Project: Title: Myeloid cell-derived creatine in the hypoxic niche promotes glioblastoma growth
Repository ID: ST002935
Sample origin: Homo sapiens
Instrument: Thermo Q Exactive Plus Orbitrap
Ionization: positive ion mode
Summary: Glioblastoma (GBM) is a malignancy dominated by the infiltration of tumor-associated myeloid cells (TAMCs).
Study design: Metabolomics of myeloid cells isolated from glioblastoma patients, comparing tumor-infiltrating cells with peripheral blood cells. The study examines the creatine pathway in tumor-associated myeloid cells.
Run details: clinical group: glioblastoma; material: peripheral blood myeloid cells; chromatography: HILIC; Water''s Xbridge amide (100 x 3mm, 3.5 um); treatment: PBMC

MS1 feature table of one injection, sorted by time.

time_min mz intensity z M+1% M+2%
2.12 238.9820 1.5e4 - - -
2.12 438.0460 1.5e4 - - -
2.12 254.1599 1.4e4 - - -
2.12 174.1318 1.4e4 - - -
2.12 195.1129 1.3e4 - - -
2.16 89.0708 2.1e4 - - -
2.16 122.5470 1.9e4 - - -
2.16 264.7555 1.8e4 - - -
2.16 258.2370 1.4e4 - - -
2.16 421.0479 1.1e4 - - -
2.16 229.1411 1.1e4 - - -
2.16 382.9488 1.1e4 - - -
2.16 87.0998 1.0e4 - - -
2.16 186.1488 9.6e3 - - -
2.19 81.0424 5.3e4 - - -
2.19 83.0805 3.3e4 - - -
2.19 83.0401 2.5e4 - - -
2.19 322.7135 2.0e4 - - -
2.19 680.4766 1.4e4 - - -
2.19 81.0643 1.3e4 - - -
2.19 167.0927 1.3e4 - - -
2.19 183.0246 1.2e4 - - -
2.19 121.0590 1.2e4 - - -
2.19 161.0821 7.7e3 - - -
2.22 106.0524 3.0e4 - - -
2.22 396.6460 1.8e4 - - -
2.22 95.0635 1.6e4 - - -
2.22 448.9780 1.1e4 - - -
2.22 376.6779 9.9e3 - - -
2.25 454.6052 1.5e4 - - -
2.25 134.1175 1.2e4 - - -
2.25 98.0600 1.0e4 - - -
2.25 444.3316 1.0e4 - - -
2.25 304.0077 8.5e3 - - -
2.28 108.0681 4.1e5 - - -
2.28 123.0552 4.1e5 - - -
2.28 83.0517 2.8e4 - - -
2.28 239.9768 1.7e4 - - -
2.28 153.0658 1.7e4 - - -
2.28 140.9363 1.2e4 - - -
